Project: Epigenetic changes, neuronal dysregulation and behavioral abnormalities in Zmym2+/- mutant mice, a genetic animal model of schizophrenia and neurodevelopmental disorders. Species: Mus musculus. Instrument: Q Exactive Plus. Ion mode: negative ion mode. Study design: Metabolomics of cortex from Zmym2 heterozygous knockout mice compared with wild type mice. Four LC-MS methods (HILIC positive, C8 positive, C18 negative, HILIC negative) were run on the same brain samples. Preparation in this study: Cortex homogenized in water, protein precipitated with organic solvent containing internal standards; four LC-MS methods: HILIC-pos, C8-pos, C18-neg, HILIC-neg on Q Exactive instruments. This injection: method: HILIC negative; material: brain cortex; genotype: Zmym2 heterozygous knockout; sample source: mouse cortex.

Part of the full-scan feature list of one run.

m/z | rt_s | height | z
123.992 | 21 | 1.8e6 | -
94.981 | 21 | 1.7e6 | -
76.970 | 22 | 6.3e6 | -
108.996 | 22 | 4.4e6 | 1
124.999 | 22 | 2.0e6 | -
76.970 | 22 | 5.1e6 | -
123.992 | 23 | 1.9e6 | -
76.970 | 23 | 5.5e6 | -
90.986 | 23 | 2.6e6 | -
146.966 | 23 | 1.8e6 | -
200.990 | 23 | 1.9e6 | -
94.981 | 23 | 1.6e6 | -
139.015 | 24 | 9.1e6 | -
168.963 | 26 | 4.8e6 | -
90.986 | 26 | 1.9e6 | -
76.970 | 27 | 4.1e6 | -
124.999 | 28 | 2.2e6 | -
123.992 | 29 | 2.0e6 | -
76.970 | 30 | 3.6e6 | -
90.986 | 31 | 1.7e6 | -
76.970 | 32 | 3.6e6 | -
146.966 | 32 | 1.7e6 | -
124.999 | 35 | 2.1e6 | -
154.948 | 35 | 9.0e6 | -
123.992 | 36 | 2.1e6 | -
146.966 | 36 | 1.8e6 | -
124.999 | 37 | 2.1e6 | -
124.999 | 40 | 2.1e6 | -
123.992 | 40 | 2.0e6 | -
124.999 | 42 | 2.1e6 | -
108.996 | 43 | 2.2e6 | -
76.970 | 44 | 3.0e6 | -
124.999 | 45 | 2.2e6 | -
123.992 | 45 | 2.1e6 | -
108.996 | 47 | 2.2e6 | -
123.992 | 48 | 2.0e6 | -
108.996 | 49 | 2.1e6 | -
76.970 | 50 | 2.8e6 | -
123.992 | 50 | 2.0e6 | -
154.948 | 51 | 8.7e6 | 1
186.974 | 51 | 5.6e6 | -
124.999 | 51 | 2.2e6 | -
123.992 | 52 | 2.0e6 | -
172.958 | 52 | 6.0e6 | -
154.948 | 52 | 8.5e6 | -
76.970 | 52 | 2.8e6 | -
108.996 | 53 | 1.9e6 | -
124.999 | 54 | 2.0e6 | -
124.999 | 56 | 2.1e6 | -
108.996 | 56 | 1.9e6 | -
154.948 | 56 | 8.5e6 | -
76.970 | 57 | 2.7e6 | -
123.992 | 57 | 2.1e6 | -
124.999 | 58 | 2.1e6 | 1
76.970 | 59 | 2.7e6 | -
108.996 | 59 | 1.9e6 | -
139.015 | 59 | 9.2e6 | -
76.970 | 61 | 2.6e6 | -
108.996 | 61 | 1.6e6 | -
123.992 | 62 | 2.1e6 | -
124.999 | 62 | 2.1e6 | -
76.970 | 63 | 2.4e6 | -
124.999 | 65 | 2.0e6 | -
207.070 | 66 | 6.2e6 | 1
175.043 | 67 | 1.9e7 | 1
124.999 | 67 | 2.0e6 | -
123.992 | 68 | 2.0e6 | -
145.014 | 71 | 2.0e6 | -
145.014 | 72 | 2.6e6 | -
123.992 | 73 | 2.0e6 | -
124.999 | 73 | 2.0e6 | -
123.992 | 76 | 2.1e6 | -
124.999 | 76 | 2.0e6 | -
129.020 | 76 | 1.9e6 | -
129.061 | 77 | 2.4e7 | 1
145.014 | 77 | 3.5e6 | -
124.999 | 77 | 2.0e6 | -
241.083 | 78 | 1.7e6 | 1
111.020 | 78 | 2.8e6 | -
124.999 | 79 | 1.9e6 | -
124.999 | 80 | 1.9e6 | -
129.020 | 81 | 2.2e6 | 1
123.992 | 81 | 1.9e6 | -
123.992 | 82 | 2.0e6 | -
172.958 | 83 | 3.2e6 | -
129.020 | 83 | 2.1e6 | -
124.999 | 83 | 2.0e6 | -
111.020 | 84 | 2.0e7 | -
124.999 | 85 | 2.2e6 | -
129.020 | 85 | 2.1e6 | -
111.020 | 86 | 2.4e7 | -
129.020 | 87 | 1.8e6 | -
111.020 | 88 | 2.9e7 | -
124.999 | 89 | 2.0e6 | -
112.052 | 89 | 1.7e6 | -
111.020 | 91 | 3.2e7 | 1
124.999 | 91 | 2.0e6 | -
112.052 | 93 | 1.8e6 | -
111.020 | 95 | 3.3e7 | 1
123.992 | 96 | 2.0e6 | -
124.999 | 96 | 2.1e6 | -
123.992 | 97 | 1.9e6 | -
124.999 | 99 | 2.1e6 | -
151.061 | 99 | 3.1e6 | -
151.061 | 100 | 3.3e6 | -
124.999 | 101 | 2.1e6 | -
123.992 | 102 | 1.9e6 | -
152.036 | 102 | 3.4e6 | -
151.061 | 103 | 4.3e6 | -
152.035 | 103 | 4.0e6 | -
111.020 | 104 | 6.6e6 | -
222.099 | 105 | 1.9e6 | -
151.061 | 105 | 4.8e6 | -
124.999 | 105 | 2.1e6 | -
123.992 | 107 | 1.9e6 | -
151.061 | 107 | 5.3e6 | 1
124.999 | 108 | 2.1e6 | -
124.999 | 109 | 2.1e6 | -
243.062 | 110 | 1.1e8 | 1
200.057 | 110 | 2.0e7 | -
110.025 | 110 | 1.5e7 | 1
279.039 | 110 | 4.0e6 | 1
153.031 | 110 | 3.3e6 | -
140.036 | 110 | 3.3e6 | -
111.020 | 110 | 7.9e6 | -
123.992 | 110 | 1.9e6 | -
152.036 | 111 | 5.6e6 | 1
201.060 | 111 | 1.7e6 | -
306.058 | 111 | 1.8e6 | -
554.348 | 113 | 3.1e6 | 1
111.020 | 113 | 5.8e6 | -
123.992 | 113 | 2.0e6 | -
154.948 | 114 | 4.2e6 | -
123.992 | 117 | 2.0e6 | -
124.999 | 119 | 2.2e6 | -
76.970 | 119 | 1.8e6 | -
124.999 | 122 | 2.4e6 | -
123.992 | 122 | 2.2e6 | -
76.970 | 122 | 1.9e6 | -
123.992 | 124 | 2.2e6 | -
76.970 | 124 | 1.8e6 | -
181.072 | 125 | 1.8e7 | -
123.992 | 125 | 2.2e6 | -
124.999 | 126 | 2.5e6 | -
76.970 | 128 | 1.9e6 | -
124.999 | 131 | 2.4e6 | -
124.999 | 133 | 2.5e6 | -
242.079 | 133 | 3.8e6 | 1
123.992 | 133 | 2.4e6 | -
89.024 | 133 | 1.7e6 | -
154.948 | 135 | 7.9e6 | 1
124.999 | 135 | 2.5e6 | 1
89.024 | 135 | 1.7e6 | -
134.047 | 136 | 3.1e6 | 1
123.992 | 136 | 2.4e6 | -
76.970 | 138 | 1.7e6 | -
124.999 | 138 | 2.5e6 | -
123.992 | 139 | 2.4e6 | -
123.992 | 140 | 2.4e6 | -
124.999 | 141 | 2.4e6 | -
243.063 | 144 | 3.0e6 | -
139.015 | 144 | 1.1e7 | -
124.999 | 144 | 2.5e6 | -
168.963 | 144 | 3.3e6 | -
124.999 | 146 | 2.5e6 | -
130.087 | 150 | 3.9e6 | 1
124.999 | 153 | 2.5e6 | -
123.992 | 154 | 2.1e6 | -
154.948 | 154 | 1.1e7 | -
172.958 | 154 | 9.4e6 | 1
186.974 | 154 | 5.1e6 | -
123.992 | 156 | 2.1e6 | -
179.056 | 157 | 5.3e7 | -
131.091 | 158 | 2.9e6 | -
87.009 | 158 | 2.6e6 | -
124.999 | 160 | 2.2e6 | -
88.040 | 160 | 5.7e6 | -
130.087 | 161 | 7.9e7 | 1
123.992 | 161 | 1.9e6 | -
146.082 | 161 | 2.2e6 | 1
181.060 | 161 | 1.9e6 | -
87.009 | 162 | 6.5e6 | -
179.056 | 162 | 1.8e8 | -
99.009 | 163 | 1.8e6 | -
125.025 | 163 | 3.2e6 | -
123.992 | 163 | 2.2e6 | -
161.046 | 163 | 2.5e7 | 1
180.060 | 163 | 1.3e7 | -
87.009 | 163 | 7.6e6 | -
124.999 | 163 | 2.0e6 | -
141.020 | 164 | 2.1e6 | -
239.078 | 164 | 1.0e7 | 1
99.009 | 164 | 1.9e6 | -
179.056 | 164 | 2.0e8 | -
88.040 | 164 | 3.1e7 | -
181.060 | 164 | 2.3e6 | -
117.019 | 165 | 2.8e6 | -
124.999 | 165 | 2.4e6 | -
159.030 | 165 | 1.8e6 | -
283.114 | 165 | 8.5e6 | 1
